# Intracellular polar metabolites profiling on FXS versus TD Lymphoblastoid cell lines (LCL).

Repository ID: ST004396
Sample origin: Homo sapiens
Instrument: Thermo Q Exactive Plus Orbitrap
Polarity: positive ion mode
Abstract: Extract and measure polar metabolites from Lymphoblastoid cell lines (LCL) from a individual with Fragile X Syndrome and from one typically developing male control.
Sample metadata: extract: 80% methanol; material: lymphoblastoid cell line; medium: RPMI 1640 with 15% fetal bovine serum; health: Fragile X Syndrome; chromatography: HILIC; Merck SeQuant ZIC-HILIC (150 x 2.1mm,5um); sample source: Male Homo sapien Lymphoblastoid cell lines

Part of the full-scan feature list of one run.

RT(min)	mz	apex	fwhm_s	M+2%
15.62	182.154	3.0e4	82	-
15.62	185.128	2.9e4	39	-
15.65	229.235	2.7e4	41	-
15.65	340.267	2.7e4	37	-
15.65	105.074	2.5e4	20	-
15.67	130.163	9.6e4	28	-
15.67	171.101	3.4e4	63	-
15.67	127.075	3.2e4	18	-
15.67	267.173	3.2e4	47	-
15.67	286.201	3.0e4	26	-
15.67	223.169	3.0e4	13	-
15.67	202.922	2.8e4	12	-
15.67	179.106	2.4e4	12	-
15.70	710.076	7.0e4	18	-
15.70	219.983	3.3e4	15	-
15.70	133.076	2.6e4	12	-
15.70	197.017	2.6e4	9	-
15.72	383.217	2.5e4	7	-
15.72	253.216	2.4e4	16	-
15.75	244.190	3.8e4	112	-
15.75	246.243	3.1e4	20	-
15.75	204.123	2.9e4	13	-
15.75	92.071	2.5e4	15	-
15.77	190.159	3.0e4	12	-
15.77	130.144	2.8e4	6	-
15.77	272.222	2.8e4	20	-
15.77	262.907	2.6e4	10	-
15.77	218.138	2.6e4	19	-
15.77	117.074	2.6e4	9	-
15.77	214.144	2.2e4	10	-
15.79	251.164	3.1e4	61	-
15.79	186.222	3.0e4	72	-
15.79	183.975	2.7e4	10	-
15.82	157.079	5.8e4	31	-
15.82	95.050	3.4e4	57	-
15.82	230.138	2.4e4	12	-
15.82	159.168	2.3e4	15	-
15.84	124.044	4.9e4	51	-
15.84	212.105	3.5e4	20	-
15.84	165.091	3.2e4	126	-
15.84	148.112	2.7e4	10	-
15.84	271.226	2.6e4	20	-
15.84	206.117	2.5e4	9	-
15.84	377.229	2.4e4	16	-
15.87	74.099	5.8e4	37	-
15.87	212.128	3.4e4	18	-
15.87	150.112	3.1e4	50	-
15.87	258.206	2.9e4	15	-
15.87	176.143	2.8e4	32	-
15.87	252.144	2.4e4	16	-
15.89	130.168	3.0e4	12	-
15.89	201.123	2.9e4	10	-
15.89	251.200	2.7e4	23	-
15.92	710.362	3.9e4	13	-
15.92	192.102	2.9e4	15	-
15.94	202.921	3.3e4	12	-
15.94	288.253	3.0e4	63	-
15.94	140.118	2.3e4	13	-
15.97	87.056	3.0e4	12	-
15.97	254.175	2.7e4	35	-
15.97	179.143	2.3e4	22	-
15.97	183.113	2.1e4	15	-
15.99	383.217	3.2e4	25	-
15.99	171.157	3.1e4	38	-
15.99	111.081	3.0e4	23	-
15.99	313.176	2.6e4	15	-
15.99	162.112	2.5e4	10	-
16.01	221.023	3.4e4	39	-
16.01	202.167	3.2e4	22	-
16.04	102.055	2.8e4	12	-
16.06	267.173	3.2e4	32	-
16.06	199.133	3.0e4	64	-
16.09	710.219	4.4e4	13	-
16.09	124.044	3.5e4	20	-
16.09	219.989	3.4e4	70	-
16.11	358.233	3.1e4	89	-
16.11	171.142	2.7e4	9	-
16.11	140.118	2.7e4	6	-
16.11	259.190	2.6e4	22	-
16.14	142.052	3.0e4	32	-
16.14	228.196	3.0e4	13	-
16.14	256.154	2.6e4	25	-
16.16	116.082	2.3e4	15	-
16.18	130.154	9.1e4	47	-
16.18	123.092	2.8e4	15	-
16.18	183.975	2.4e4	22	-
16.18	120.081	2.3e4	38	-
16.21	182.024	3.1e4	12	-
16.23	157.079	3.8e4	12	-
16.23	370.201	3.5e4	16	-
16.23	212.128	3.1e4	15	-
16.23	261.110	3.0e4	10	-
16.26	244.902	3.4e4	19	-
16.26	827.921	3.3e4	12	-
16.28	130.155	8.2e4	10	-
16.28	197.153	3.3e4	10	-
16.28	256.190	2.9e4	29	-
16.33	201.123	3.5e4	10	-
16.38	340.267	3.5e4	22	-
16.40	126.103	2.4e4	19	-
